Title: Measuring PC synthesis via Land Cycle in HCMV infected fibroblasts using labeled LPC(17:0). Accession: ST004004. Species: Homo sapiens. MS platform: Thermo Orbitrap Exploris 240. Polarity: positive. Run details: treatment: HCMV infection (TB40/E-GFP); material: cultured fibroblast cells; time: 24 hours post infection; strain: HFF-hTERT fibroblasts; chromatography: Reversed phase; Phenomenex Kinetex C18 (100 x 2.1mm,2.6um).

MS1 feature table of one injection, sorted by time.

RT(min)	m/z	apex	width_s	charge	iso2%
7.32	532.508	4.2e5	4	-	-
7.32	771.068	4.0e5	5	-	-
7.32	769.053	2.8e5	6	-	-
7.34	1106.756	6.1e5	3	-	-
7.34	1128.739	3.9e5	5	1	-
7.34	589.519	3.3e5	7	-	-
7.35	692.523	8.8e5	5	1	-
7.35	502.292	7.3e5	5	-	-
7.35	862.555	6.0e5	7	-	-
7.35	585.484	5.8e5	5	-	-
7.35	579.402	4.8e5	4	-	-
7.35	418.259	4.4e5	10	-	-
7.35	526.519	2.9e5	4	-	-
7.36	541.446	4.9e5	5	-	-
7.36	630.557	3.8e5	4	-	-
7.36	1525.100	2.9e5	3	-	-
7.37	840.575	6.7e5	9	-	-
7.37	831.570	4.2e5	9	-	-
7.37	1509.075	4.1e5	4	1	-
7.37	1277.845	4.1e5	3	1	-
7.37	842.570	3.3e5	4	-	-
7.38	847.599	4.7e5	7	-	-
7.38	792.493	3.9e5	4	-	-
7.38	824.540	3.8e5	9	-	-
7.39	425.362	9.0e5	7	-	-
7.39	736.529	8.9e5	5	1	-
7.39	1519.147	5.5e5	6	-	-
7.39	478.389	4.5e5	13	-	-
7.39	740.559	3.4e5	5	-	-
7.39	565.434	3.3e5	4	-	-
7.39	613.519	2.7e5	3	-	-
7.40	760.221	3.7e5	8	-	-
7.41	934.638	9.1e5	5	1	-
7.41	817.576	4.1e5	7	-	-
7.42	700.528	8.4e5	7	-	-
7.42	665.636	8.1e5	5	1	-
7.42	679.599	7.9e5	5	-	-
7.43	264.269	7.8e5	4	-	-
7.43	563.519	5.0e5	4	-	-
7.44	704.558	8.9e5	8	-	-
7.44	780.593	4.4e5	12	-	-
7.45	792.623	3.4e5	4	-	-
7.47	1458.049	8.7e5	2	-	-
7.47	1507.150	5.4e5	6	-	-
7.48	816.575	7.9e5	16	-	-
7.48	759.223	7.0e5	20	-	-
7.49	785.084	7.5e5	12	-	-
7.49	712.528	7.1e5	5	-	-
7.49	819.659	4.4e5	5	-	-
7.51	1544.161	7.7e5	7	-	-
7.52	850.555	7.9e5	10	-	-
7.52	710.510	4.3e5	5	-	-
7.53	563.428	4.2e5	4	-	-
7.56	1120.772	8.5e5	4	1	-
7.56	804.576	5.0e5	6	-	-
7.57	1509.164	8.7e5	5	1	-
7.57	1552.131	6.3e5	5	-	-
7.57	845.674	5.6e5	4	-	-
7.57	1533.164	5.4e5	6	-	-
7.58	1142.753	6.7e5	4	-	-
7.58	564.535	6.0e5	4	-	-
7.59	1291.861	7.9e5	4	-	-
7.59	1488.102	7.3e5	4	1	-
7.59	392.288	7.0e5	133	-	-
7.60	546.524	8.9e5	4	-	-
7.60	798.091	7.7e5	7	-	-
7.60	1560.101	3.5e5	6	-	-
7.61	1573.197	8.2e5	6	-	-
7.61	1555.149	8.2e5	10	-	-
7.61	562.517	7.9e5	5	-	-
7.61	839.631	7.8e5	6	1	-
7.61	876.570	7.3e5	6	1	-
7.61	1512.101	5.7e5	4	-	-
7.61	796.076	5.4e5	5	-	-
7.61	484.269	4.9e5	18	-	-
7.61	855.586	3.4e5	4	-	-
7.62	777.564	8.3e5	4	-	-
7.62	776.559	7.7e5	5	-	-
7.62	522.524	7.3e5	2	-	-
7.63	1535.091	6.1e5	2	1	68
7.63	830.639	5.7e5	7	-	-
7.63	824.556	5.7e5	5	-	-
7.63	1559.094	4.7e5	5	-	-
7.63	861.620	4.0e5	7	-	-
7.63	399.178	4.0e5	7	-	-
7.63	441.225	4.0e5	5	-	-
7.63	1517.135	3.3e5	5	-	-
7.64	1554.144	8.1e5	7	-	-
7.64	813.545	5.1e5	7	-	-
7.64	809.085	4.8e5	5	-	-
7.64	1558.081	3.0e5	2	-	-
7.65	676.527	4.2e5	6	-	-
7.66	756.588	5.1e5	14	-	-
7.67	860.616	7.1e5	12	-	-
7.67	480.308	4.2e5	4	-	-
7.67	404.206	3.5e5	5	-	-
7.68	794.639	7.4e5	9	-	-
7.68	1540.132	6.8e5	4	-	-
7.68	1500.102	5.8e5	5	1	-
7.68	563.428	3.7e5	7	-	-
7.68	818.568	3.0e5	3	-	-
7.69	778.536	7.7e5	4	-	-
7.69	771.636	5.7e5	10	-	-
7.69	1542.144	4.1e5	3	1	-
7.69	578.531	3.8e5	3	-	-
7.70	1518.147	7.4e5	4	1	-
7.70	1492.123	4.9e5	2	1	-
7.70	478.316	4.5e5	9	-	-
7.70	1522.099	3.3e5	3	-	-
7.70	849.619	3.0e5	5	-	-
7.71	1486.085	7.0e5	4	1	-
7.71	1561.197	6.0e5	4	-	-
7.71	817.587	5.8e5	12	-	-
7.71	744.634	5.8e5	5	-	-
7.71	654.658	5.5e5	5	-	-
7.71	842.590	5.4e5	16	-	-
7.71	1516.128	4.2e5	7	-	-
7.72	833.675	8.4e5	4	1	-
7.72	1528.130	7.6e5	7	-	-
7.72	806.606	6.5e5	7	-	-
7.73	1548.194	7.8e5	7	1	-
7.73	1533.160	7.1e5	5	-	-
7.73	1559.260	5.7e5	4	-	-
7.73	1566.230	5.0e5	4	-	-
7.73	1540.213	4.4e5	5	-	-
7.73	742.570	2.8e5	11	-	-
7.74	638.655	7.7e5	5	-	-
7.74	1530.142	6.7e5	5	-	-
7.74	788.108	6.5e5	5	-	-
7.74	842.650	5.7e5	7	-	-
7.74	818.590	5.5e5	6	-	-
7.75	624.236	3.5e5	7	-	-
7.76	1151.813	8.0e5	4	-	-
7.76	869.601	6.8e5	10	-	-
7.76	1476.136	5.4e5	3	-	-
7.76	865.573	4.9e5	9	-	-
7.76	800.102	3.6e5	6	-	-
7.77	1182.766	5.4e5	6	-	-
7.77	418.259	5.3e5	23	-	-
7.77	531.445	3.2e5	5	-	-
7.78	759.609	8.7e5	9	-	-
7.78	454.397	5.9e5	2	-	-
7.78	841.648	5.1e5	9	-	-
7.78	641.545	4.0e5	4	-	-
7.79	478.389	4.0e5	14	-	-
7.80	419.315	3.6e5	10	-	-
7.82	806.569	5.2e5	6	-	-
7.82	254.284	5.1e5	4	-	-
7.82	725.585	2.1e5	4	-	-
7.83	742.535	7.3e5	4	1	-
7.83	1194.817	6.1e5	2	1	-
7.83	781.554	4.5e5	4	-	-
7.83	788.557	3.5e5	3	-	-
7.83	502.293	2.8e5	5	-	-
7.83	739.601	2.8e5	5	-	-
7.83	744.559	2.5e5	8	-	-
7.83	881.561	2.4e5	5	-	-
7.83	381.167	2.0e5	9	-	-
7.83	636.592	1.9e5	4	-	-
7.83	398.363	1.8e5	7	-	-
7.84	751.544	4.3e5	6	-	-
7.84	821.588	2.9e5	7	-	-
7.84	602.529	2.6e5	4	-	-
7.84	793.597	2.2e5	5	-	-
7.85	798.543	8.3e5	6	1	-
7.85	823.668	3.2e5	4	-	-
7.85	840.574	2.5e5	3	-	-
7.85	772.523	2.2e5	4	-	-
7.86	681.668	8.3e5	3	1	-
7.86	862.632	6.4e5	12	1	-
7.86	580.547	5.8e5	3	-	-
7.86	1110.787	3.6e5	4	1	-
7.86	570.509	3.5e5	4	-	-
7.86	377.215	2.4e5	4	-	-
7.86	1146.006	1.9e5	3	-	-
7.86	745.562	1.6e5	4	-	-
7.87	536.540	7.3e5	5	1	-
7.87	823.601	6.9e5	9	-	-
7.87	600.520	3.6e5	11	-	-
7.87	852.570	3.2e5	9	-	-
7.87	526.316	2.5e5	15	-	-
7.87	644.573	2.3e5	5	-	-
7.88	510.524	3.4e5	4	-	-
7.88	853.648	2.4e5	8	-	-
7.88	707.541	1.9e5	8	-	-
7.89	1159.930	4.3e5	3	1	-
7.89	690.543	3.9e5	7	-	-
7.89	668.583	2.8e5	6	-	-
7.89	1133.773	1.7e5	2	-	-
7.89	575.464	1.5e5	5	-	-
7.90	607.433	5.9e5	6	-	-
7.90	613.515	5.8e5	6	-	-
7.90	569.477	5.2e5	6	-	-
7.90	814.533	4.4e5	6	-	-
7.90	744.555	3.8e5	4	-	-
7.90	1357.914	3.1e5	6	1	-
7.90	1160.799	2.6e5	7	-	-
7.90	843.595	2.4e5	10	-	-
7.90	731.578	1.9e5	9	-	-
7.90	864.638	1.8e5	5	-	-
7.90	845.608	1.6e5	6	-	-
7.91	796.523	3.0e5	4	-	-
7.91	714.541	2.1e5	4	-	-
7.92	605.550	8.3e5	4	1	-
7.92	1492.131	7.0e5	4	1	50
7.92	692.559	5.3e5	6	-	-
7.92	847.690	4.5e5	6	1	-
7.92	1498.120	4.1e5	4	1	-
7.92	823.668	3.2e5	4	-	-
7.92	858.522	2.6e5	6	-	-
7.92	871.690	1.8e5	4	-	-
7.92	833.241	1.7e5	5	-	-
7.93	1122.787	8.3e5	4	1	29
7.93	588.532	7.5e5	5	1	-
7.93	968.701	6.5e5	4	1	-
7.93	1514.112	5.8e5	5	1	-
7.93	1538.112	5.6e5	4	1	61
7.93	758.650	5.3e5	4	-	-
7.93	1356.908	4.1e5	3	-	-
7.93	784.524	2.6e5	5	-	-
7.93	1562.114	2.5e5	4	-	-
7.93	1138.811	2.3e5	4	-	-
7.93	836.542	2.3e5	18	-	-
7.93	834.239	1.6e5	17	-	-
7.94	790.533	7.8e5	6	1	-
7.94	1144.769	5.1e5	6	1	-
7.94	1536.105	2.2e5	3	-	-
7.94	623.583	1.9e5	2	-	-
7.94	852.504	1.6e5	5	-	-
7.95	667.671	6.2e5	5	1	-
7.95	1293.876	2.7e5	2	-	-
7.95	1557.168	2.0e5	4	1	-
7.95	1542.147	1.6e5	4	-	-
7.96	850.632	4.0e5	10	1	-
7.96	1387.873	3.3e5	7	1	-
7.96	693.562	3.2e5	5	-	-
7.96	1534.177	3.2e5	2	1	-
7.96	855.664	1.9e5	9	-	-
7.96	693.668	1.4e5	4	-	-
7.97	563.464	8.5e5	4	1	-
7.97	808.666	6.4e5	4	1	-
7.97	478.389	4.3e5	8	-	-
7.97	1170.784	4.2e5	4	1	-
7.97	844.606	3.5e5	14	-	-
7.97	626.518	3.5e5	3	-	-
7.97	502.353	2.7e5	13	-	-
7.97	872.568	2.3e5	11	-	-
7.97	869.560	2.1e5	9	-	-
7.97	816.576	2.0e5	12	-	-
7.97	792.594	1.9e5	4	-	-
7.97	861.618	1.8e5	9	-	-
7.97	856.667	1.6e5	2	-	-
7.98	530.441	8.1e5	96	-	-
7.98	818.566	6.5e5	5	1	-
7.98	1148.803	5.7e5	4	1	-
7.98	763.728	4.6e5	2	-	-
7.98	313.274	2.4e5	4	-	-
7.98	572.488	2.0e5	12	-	-
7.99	883.617	2.2e5	7	-	-
7.99	798.527	1.7e5	4	-	-
7.99	719.540	1.3e5	8	-	-
8.00	523.519	5.4e5	3	1	-
8.00	800.559	5.2e5	6	1	-
8.00	826.573	4.1e5	6	-	-
8.00	771.653	2.8e5	5	-	-
8.00	860.615	2.6e5	9	-	-
8.01	742.574	3.5e5	16	-	-
8.01	596.525	2.6e5	8	-	-
8.01	828.576	1.6e5	7	-	-
8.01	745.558	1.4e5	7	-	-
8.02	766.575	8.4e5	8	1	-
8.02	895.576	4.2e5	10	-	-
8.02	809.650	2.1e5	6	-	-
8.02	680.619	2.0e5	7	1	-
8.02	831.695	2.0e5	4	-	-
8.02	781.593	1.2e5	4	-	-
8.03	868.557	2.9e5	8	-	-
8.03	536.165	2.9e5	17	-	-
8.03	800.108	2.6e5	8	-	-
8.03	834.523	2.3e5	4	-	-
8.04	794.568	8.7e5	9	1	-
8.04	806.567	8.4e5	4	1	-
8.04	811.100	4.7e5	7	-	-
8.04	756.552	3.3e5	4	-	-
8.04	828.548	2.4e5	4	-	-
8.04	828.692	2.1e5	3	-	-
8.04	888.648	2.1e5	17	-	-
8.04	592.566	1.4e5	2	-	-
8.04	901.639	1.4e5	3	-	-
8.04	843.594	1.2e5	10	-	-
8.04	778.656	9.7e4	6	-	-
8.04	503.356	8.2e4	4	-	-
8.05	843.663	2.8e5	15	1	-
8.05	634.540	2.7e5	7	1	-
8.05	574.556	1.9e5	4	-	-
8.05	736.577	1.2e5	11	-	-
8.05	448.269	8.1e4	4	-	-
8.05	707.542	7.6e4	4	-	-
8.07	797.669	3.3e5	5	-	-
8.07	617.513	1.4e5	7	-	-
8.07	819.604	1.1e5	5	-	-
8.07	824.108	9.6e4	6	-	-
8.07	251.164	7.9e4	5	-	-
8.08	515.413	4.8e5	4	1	-
8.08	532.439	4.4e5	4	1	-
8.08	616.533	3.8e5	4	-	-
8.08	1124.803	2.0e5	5	1	-
8.08	565.519	9.9e4	8	-	-
8.09	1146.786	2.8e5	6	1	-
8.09	639.496	1.9e5	5	-	-
8.09	948.734	1.5e5	4	-	-
8.09	792.566	1.5e5	3	-	-
8.09	560.479	1.2e5	29	-	-
8.09	719.638	1.2e5	6	-	-
8.09	494.411	1.1e5	8	-	-
8.09	897.786	1.0e5	4	-	-
8.09	837.547	8.8e4	7	-	-
8.09	630.479	7.9e4	6	-	-
8.10	776.558	6.9e5	4	1	-
8.10	669.687	6.8e5	4	1	-
8.10	550.555	2.8e5	5	1	-
8.10	712.626	1.7e5	6	-	-
8.10	866.587	1.5e5	10	-	-
8.10	311.258	1.4e5	8	-	-
8.10	655.671	1.4e5	3	-	-
8.10	442.295	9.8e4	8	-	-
8.11	590.548	7.4e5	4	1	-
8.11	784.621	6.1e5	14	1	-
8.11	704.558	3.5e5	4	1	-
8.11	695.684	2.9e5	4	1	-
8.11	654.603	2.6e5	5	1	-
8.11	816.549	2.4e5	8	-	-
8.11	848.615	2.0e5	9	-	-
8.11	562.410	1.6e5	12	-	-
8.11	460.306	1.2e5	26	-	-
8.11	889.646	9.6e4	9	-	-
8.11	419.243	9.5e4	9	-	-
8.11	498.400	8.9e4	6	-	-
8.11	536.400	8.8e4	12	-	-
8.11	480.308	7.9e4	3	-	-
8.12	549.488	6.7e5	7	1	-
8.12	268.300	6.3e5	3	-	-
8.12	821.648	5.9e5	7	-	-
8.12	837.685	5.2e5	8	-	-
8.12	766.655	3.4e5	4	-	-
8.12	862.572	2.0e5	4	1	-
8.12	762.529	2.0e5	17	-	-
8.12	1151.822	1.3e5	4	-	-
8.12	663.612	1.3e5	2	-	-
8.12	765.643	1.3e5	8	-	-
8.12	770.640	1.3e5	6	-	-
8.12	680.522	1.1e5	9	-	-
8.12	504.310	1.1e5	3	-	-
8.12	569.367	8.5e4	7	-	-
8.12	855.662	7.8e4	5	-	-
8.13	974.750	2.3e5	5	-	-
8.13	904.601	1.8e5	11	1	-
8.13	996.732	1.6e5	4	-	-
8.13	726.541	1.5e5	7	-	-
8.13	441.298	1.1e5	5	-	-
8.13	646.613	9.8e4	3	-	-
8.13	517.446	9.7e4	11	-	-
8.14	1172.799	1.6e5	3	-	-
8.14	865.574	8.9e4	4	-	-
8.15	706.574	3.1e5	5	1	-
8.15	982.717	2.2e5	4	1	-
8.15	762.628	2.1e5	10	-	-
8.15	670.623	1.5e5	8	-	-
8.15	618.583	1.3e5	4	-	-
8.15	1186.790	1.2e5	3	-	-
8.15	729.560	8.6e4	6	-	-
8.15	1174.758	8.5e4	3	-	-
8.16	772.666	4.3e5	4	-	-
8.16	960.734	4.2e5	4	1	24
8.16	1153.829	3.7e5	4	1	-
8.16	563.428	3.3e5	59	-	-
8.16	1202.792	2.9e5	4	1	-
8.16	681.687	2.1e5	4	-	-
8.16	1118.794	1.5e5	4	-	-
8.16	1237.925	1.4e5	3	-	-
8.16	1226.772	1.2e5	4	1	-
8.16	685.617	1.1e5	6	-	-
8.17	562.556	6.7e5	4	1	-
8.17	580.566	4.2e5	4	-	-
8.17	602.548	2.4e5	4	-	-
8.17	854.653	1.3e5	11	-	-
8.19	1162.818	7.1e5	4	1	26
8.19	780.591	6.4e5	9	1	-
8.19	1184.800	5.3e5	4	1	26
8.19	986.750	2.1e5	4	1	-
8.19	802.571	2.1e5	6	-	-
8.19	1008.732	1.6e5	4	-	-
8.20	581.561	6.0e5	4	1	-
8.20	682.683	4.5e5	4	1	-
8.20	694.496	2.6e5	4	-	-
8.20	490.228	1.1e5	13	-	-
8.20	668.667	1.1e5	3	-	-
8.20	471.214	9.8e4	50	-	-
8.21	707.491	8.8e5	4	1	19
8.21	825.685	5.9e5	8	1	-
